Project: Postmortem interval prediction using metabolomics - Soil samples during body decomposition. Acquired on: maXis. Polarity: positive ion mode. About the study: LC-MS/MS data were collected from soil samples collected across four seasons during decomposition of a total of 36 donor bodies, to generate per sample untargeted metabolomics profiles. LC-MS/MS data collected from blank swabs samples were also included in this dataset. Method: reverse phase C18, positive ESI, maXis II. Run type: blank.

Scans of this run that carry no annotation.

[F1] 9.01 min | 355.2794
124.088/15
183.130/10
187.985/13
311.236/9
338.343/9
353.200/13
353.267/14
355.278/100

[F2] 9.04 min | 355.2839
222.043/16
353.332/12
355.281/100

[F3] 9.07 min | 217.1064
90.974/100
171.158/85

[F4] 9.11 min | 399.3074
198.171/63
199.074/100
233.076/87
299.156/58
328.191/82
337.103/58
338.089/67
339.121/81
341.104/79
342.196/66
355.172/46
365.909/40
379.099/100
397.309/54

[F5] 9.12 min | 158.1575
90.979/17
102.097/23
114.082/19
141.095/15
158.155/100

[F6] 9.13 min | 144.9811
102.058/19
103.955/9
121.962/100
123.964/19
144.985/53

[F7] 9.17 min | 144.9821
121.940/34
121.970/100
131.960/15
144.981/89

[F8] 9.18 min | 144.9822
103.958/9
121.966/100
122.141/5
123.960/12
131.953/8
144.980/62

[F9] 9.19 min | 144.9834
121.965/58
144.980/100

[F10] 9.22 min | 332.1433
85.086/16
149.060/100
150.064/40
169.091/13
210.162/11
273.183/10
290.104/18
295.085/13
313.170/15
315.121/17
315.150/25

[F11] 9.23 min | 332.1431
149.059/100
150.022/6
150.065/30
223.857/4
227.202/8
239.172/8
315.142/11
316.118/15

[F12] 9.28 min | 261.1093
260.984/6
261.110/100
261.171/10

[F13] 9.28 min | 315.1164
105.030/19
132.964/5
148.991/13
149.059/100
150.052/17
197.074/7
205.155/12
243.064/9
313.183/7

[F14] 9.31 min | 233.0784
215.130/100

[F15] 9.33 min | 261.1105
218.104/100

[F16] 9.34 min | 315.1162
127.112/13
149.019/10
149.058/100
150.055/12
151.099/8
153.012/3
209.039/14
257.262/9
273.123/14
313.179/9
313.215/10
313.252/10

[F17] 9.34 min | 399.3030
195.891/22
214.985/65
261.033/100
299.149/40
299.180/26
337.057/42
339.127/57
339.318/58
341.202/56

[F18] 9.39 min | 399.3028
123.008/8
177.100/11
191.987/8
215.019/8
337.047/13
338.018/9
339.081/8
397.322/7
399.302/100

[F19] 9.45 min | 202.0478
132.110/100
175.084/100

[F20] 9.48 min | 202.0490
88.036/27
157.975/19
202.049/100

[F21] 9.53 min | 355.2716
279.195/21
283.149/100
310.318/48
353.315/84

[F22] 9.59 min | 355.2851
296.209/7
310.288/7
319.817/2
355.282/100

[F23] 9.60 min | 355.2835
171.813/60
295.203/73
297.006/100
353.234/83

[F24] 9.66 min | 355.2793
141.867/3
144.866/3
240.049/10
315.196/7
353.228/11
353.333/4
355.280/100

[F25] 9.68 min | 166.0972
124.089/21
166.099/100

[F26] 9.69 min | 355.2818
141.132/11
185.109/6
353.076/4
353.241/8
355.277/100

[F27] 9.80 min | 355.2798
198.044/11
214.991/8
252.203/9
255.023/3
255.963/5
257.171/5
297.166/3
317.202/7
331.303/5
355.278/100

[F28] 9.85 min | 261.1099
229.088/5
230.111/6
233.901/2
244.112/4
261.109/100

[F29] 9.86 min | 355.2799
304.180/11
353.234/5
353.267/13
355.281/100

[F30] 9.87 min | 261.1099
167.067/5
187.075/8
259.287/14
261.112/100

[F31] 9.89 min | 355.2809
186.997/22
321.326/23
355.279/100

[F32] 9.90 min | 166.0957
124.087/25
166.096/100

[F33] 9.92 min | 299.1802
184.887/64
185.191/25
212.120/55
252.862/58
252.882/60
254.181/100

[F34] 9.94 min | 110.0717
109.079/35
110.067/100

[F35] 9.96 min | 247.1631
124.086/100
125.090/8
165.107/4
206.140/6
247.163/61

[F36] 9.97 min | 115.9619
88.914/18
88.930/19
92.945/17
105.931/20
106.941/14
108.955/13
110.959/22
113.964/17
115.964/100

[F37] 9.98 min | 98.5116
87.006/59
96.004/100
96.998/77
